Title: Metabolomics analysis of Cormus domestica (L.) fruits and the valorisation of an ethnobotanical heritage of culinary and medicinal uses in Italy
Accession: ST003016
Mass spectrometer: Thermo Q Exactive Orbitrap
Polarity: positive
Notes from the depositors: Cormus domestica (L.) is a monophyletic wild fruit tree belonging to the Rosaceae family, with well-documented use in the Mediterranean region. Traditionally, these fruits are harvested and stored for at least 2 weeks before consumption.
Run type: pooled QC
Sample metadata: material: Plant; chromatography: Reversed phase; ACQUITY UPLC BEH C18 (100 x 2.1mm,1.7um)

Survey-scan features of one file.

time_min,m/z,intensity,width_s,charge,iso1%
6.62,792.5954,1.1e8,3,1,47
6.62,415.7744,3.1e7,3,2,53
6.62,116.9857,1.4e7,2,-,-
6.67,116.9858,2.6e7,4,-,-
6.73,116.9858,2.6e7,4,-,-
6.77,116.9858,2.7e7,2,-,-
6.84,282.2790,1.1e7,6,1,21
6.85,453.3437,4.0e8,3,2,58
6.85,464.3347,8.2e7,3,2,54
6.85,927.6612,6.6e7,3,1,54
6.85,475.3252,3.6e7,5,2,56
6.85,905.6789,1.8e7,3,1,56
6.85,472.3167,1.8e7,3,2,54
6.89,116.9858,2.7e7,7,-,-
6.94,116.9858,2.7e7,4,-,-
7.03,531.8672,2.4e7,3,2,62
7.04,509.8855,4.7e7,3,2,61
7.04,520.8763,1.7e7,3,2,58
7.05,205.1434,5.7e7,3,1,11
7.05,87.0440,2.7e7,3,1,4
7.05,318.2790,1.8e7,5,1,23
7.05,227.1251,2.9e8,3,1,10
7.05,116.9858,2.8e7,9,-,-
7.05,222.1698,1.3e7,3,1,10
7.05,250.2010,1.1e7,3,1,14
7.12,116.9858,2.9e7,2,-,-
7.16,116.9858,2.9e7,3,-,-
7.22,116.9858,3.0e7,3,-,-
7.23,225.1095,1.2e7,3,1,10
7.24,318.2789,1.1e7,3,1,23
7.26,116.9858,2.9e7,3,-,-
7.33,116.9858,3.1e7,4,-,-
7.35,116.9858,3.0e7,2,-,-
7.36,320.2946,1.0e7,5,1,21
7.39,318.2790,1.1e7,3,1,22
7.39,116.9858,3.0e7,3,-,-
7.44,116.9858,3.2e7,4,-,-
7.45,213.1460,4.8e7,3,1,10
7.51,116.9858,3.0e7,2,-,-
7.54,116.9858,3.2e7,5,-,-
7.58,245.0784,4.4e7,3,1,14
7.58,177.0544,1.7e7,3,1,11
7.58,149.0232,1.6e7,3,1,9
7.58,223.0963,1.2e7,3,1,12
7.61,318.2790,1.4e7,3,1,22
7.63,116.9858,3.2e7,2,-,-
7.70,237.1459,1.5e7,3,1,13
7.72,180.1357,1.5e7,3,1,10
7.73,158.1538,3.9e7,3,1,9
7.79,116.9857,3.3e7,3,-,-
7.83,320.2946,1.1e7,3,1,22
7.87,116.9858,3.5e7,6,-,-
7.89,318.2790,1.9e7,3,1,23
7.99,320.2946,1.4e7,3,1,23
8.00,116.9858,3.5e7,7,-,-
8.03,116.9858,3.6e7,5,-,-
8.05,172.1694,1.2e7,3,1,11
8.11,183.0803,4.2e7,3,1,14
8.13,116.9858,3.7e7,4,-,-
8.19,116.9857,3.6e7,3,-,-
8.21,318.2790,2.3e7,3,1,22
8.27,317.1357,1.2e7,3,1,17
8.30,116.9858,3.7e7,3,-,-
8.31,320.2946,2.0e7,3,1,22
8.36,116.9858,3.8e7,4,-,-
8.39,116.9858,4.0e7,2,-,-
8.40,227.2003,1.8e7,3,1,15
8.40,249.1824,3.1e7,3,1,14
8.46,320.2946,2.0e7,3,1,23
8.48,116.9857,4.1e7,3,-,-
8.55,116.9858,4.1e7,4,-,-
8.62,116.9858,4.1e7,6,-,-
8.67,239.1617,5.0e7,4,1,13
8.72,116.9858,4.1e7,4,-,-
8.74,214.2527,5.7e7,3,1,14
8.77,437.1935,1.3e8,3,1,26
8.77,415.2115,5.4e7,3,1,26
8.77,149.0959,2.4e7,3,1,11
8.77,453.1668,1.7e7,3,1,27
8.77,851.3968,1.1e7,3,1,52
8.77,432.2380,4.6e7,3,1,26
8.80,116.9858,4.2e7,5,-,-
8.81,200.2371,4.2e7,3,1,15
8.86,230.2476,4.5e8,3,1,15
8.86,116.9858,4.5e7,5,-,-
8.86,459.4879,1.9e7,3,1,30
8.87,164.9843,1.1e7,230,1,4
8.88,320.2946,2.5e7,3,1,23
8.88,130.1589,1.0e7,199,-,-
8.89,149.0120,5.1e7,109,-,-
8.91,116.9857,4.6e7,3,-,-
8.97,116.9857,4.5e7,3,-,-
9.00,437.1930,1.5e7,3,1,26
9.02,116.9857,4.4e7,3,-,-
9.06,320.2943,1.4e7,3,1,22
9.07,304.2996,2.2e9,3,1,22
9.07,91.0542,1.3e7,3,1,9
9.10,116.9858,4.4e7,6,-,-
9.10,511.3390,2.8e7,3,1,34
9.10,489.3570,1.1e7,3,1,31
9.14,116.9857,4.6e7,1,-,-
9.15,235.1691,2.1e7,3,1,15
9.17,116.9857,4.5e7,2,-,-
9.19,511.3390,1.1e7,3,1,33
9.21,116.9858,4.8e7,3,-,-
9.26,345.2034,1.5e7,3,1,20
9.26,323.2215,1.2e7,2,1,20
9.28,335.2192,2.9e7,4,1,19
9.35,365.1357,1.8e7,4,1,23
9.38,289.1772,1.5e7,3,1,17
9.39,249.1847,1.4e7,3,1,17
9.42,242.2840,2.2e7,3,1,17
9.44,301.1410,1.7e8,3,1,18
9.44,279.1592,6.9e7,2,1,17
9.44,149.0232,2.9e7,2,1,8
9.45,291.2293,2.1e7,3,1,20
9.46,316.2844,1.3e7,3,1,18
9.46,345.2034,1.6e7,2,1,20
9.47,228.2684,1.5e7,3,1,16
9.48,289.1537,1.9e7,3,1,14
9.49,258.2791,2.7e8,3,1,17
9.49,267.1717,1.3e7,3,1,14
9.51,149.0231,5.2e7,1,1,11
9.52,301.1409,2.9e8,3,1,17
9.52,279.1591,1.2e8,3,1,17
9.52,205.0857,2.3e7,3,1,12
9.52,163.0387,1.9e7,3,1,9
9.52,579.2923,1.9e7,2,1,35
9.52,181.0493,1.7e7,3,1,9
9.53,316.2844,2.9e7,3,1,20
9.54,273.1822,1.3e7,2,1,16
9.55,116.9858,5.4e7,11,-,-
9.59,383.2037,2.8e7,2,1,20
9.60,295.1668,1.2e7,2,1,20
9.61,332.3310,7.4e8,3,1,25
9.63,116.9858,5.4e7,5,-,-
9.65,116.9857,5.3e7,2,-,-
9.70,116.9857,5.2e7,4,-,-
9.73,318.3002,2.7e7,3,1,19
9.75,295.1880,5.3e7,2,1,16
9.76,326.3781,5.8e7,3,1,23
9.76,273.2059,2.4e7,2,1,16
9.78,317.2087,4.9e7,3,1,18
9.78,295.2267,3.5e7,3,1,19
9.81,309.2035,5.4e7,2,1,16
9.82,226.2164,3.6e7,2,1,15
9.82,248.1984,3.1e7,3,1,15
9.83,284.3311,9.5e7,3,1,20
9.83,317.2086,3.1e7,5,1,19
9.83,295.1879,2.1e7,3,1,16
9.84,319.2243,5.7e7,3,1,19
9.85,279.2319,3.8e7,3,1,19
9.89,425.2146,1.0e8,2,1,22
9.89,403.2324,2.7e7,2,1,22
9.90,361.2349,1.3e8,2,1,22
9.90,116.9858,5.7e7,18,-,-
9.90,356.2793,1.8e7,2,1,24
9.92,286.3102,1.3e7,3,1,21
9.92,405.2610,3.1e8,2,1,24
9.92,400.3055,3.5e7,2,1,24
9.93,383.2788,2.4e7,3,1,24
9.94,449.2872,4.3e8,2,1,27
9.94,444.3317,9.1e7,2,1,26
9.94,427.3050,4.1e7,2,1,26
9.94,493.3135,4.5e8,2,1,28
9.94,488.3579,1.5e8,2,1,30
9.95,471.3312,4.5e7,2,1,30
9.95,537.3398,3.7e8,2,1,31
9.95,532.3841,1.8e8,3,1,32
9.95,277.1557,1.0e7,3,2,30
9.96,581.3659,3.0e8,3,1,32
9.96,515.3573,5.3e7,2,1,31
9.96,576.4103,1.9e8,3,1,34
9.96,559.3834,5.0e7,2,1,32
9.96,329.2083,1.5e7,3,1,23
9.96,299.1688,1.0e7,3,2,34
9.97,625.3920,2.2e8,3,1,36
9.97,620.4364,1.8e8,2,1,33
9.97,664.4624,1.2e8,3,1,39
9.97,603.4095,4.2e7,2,1,36
9.98,669.4179,1.8e8,3,1,38
9.98,708.4886,6.8e7,3,1,40
9.98,647.4357,3.1e7,2,1,39
9.98,713.4441,1.2e8,3,1,41
9.98,757.4701,6.9e7,3,1,42
9.98,691.4620,2.3e7,2,1,40
9.98,735.4882,1.4e7,2,1,45
9.99,390.2297,4.4e7,3,2,41
9.99,801.4963,3.4e7,3,1,46
9.99,368.2165,1.7e7,3,2,42
9.99,845.5221,1.5e7,3,1,50
9.99,752.5147,4.2e7,3,1,42
9.99,796.5408,2.4e7,3,1,40
9.99,840.5668,1.2e7,3,1,48
9.99,387.7519,1.1e7,3,2,39
10.00,412.2428,5.4e7,3,2,43
10.00,434.2559,4.9e7,3,2,48
10.00,456.2689,3.9e7,3,2,47
10.00,409.7651,3.1e7,3,2,40
10.00,431.7782,3.0e7,3,2,55
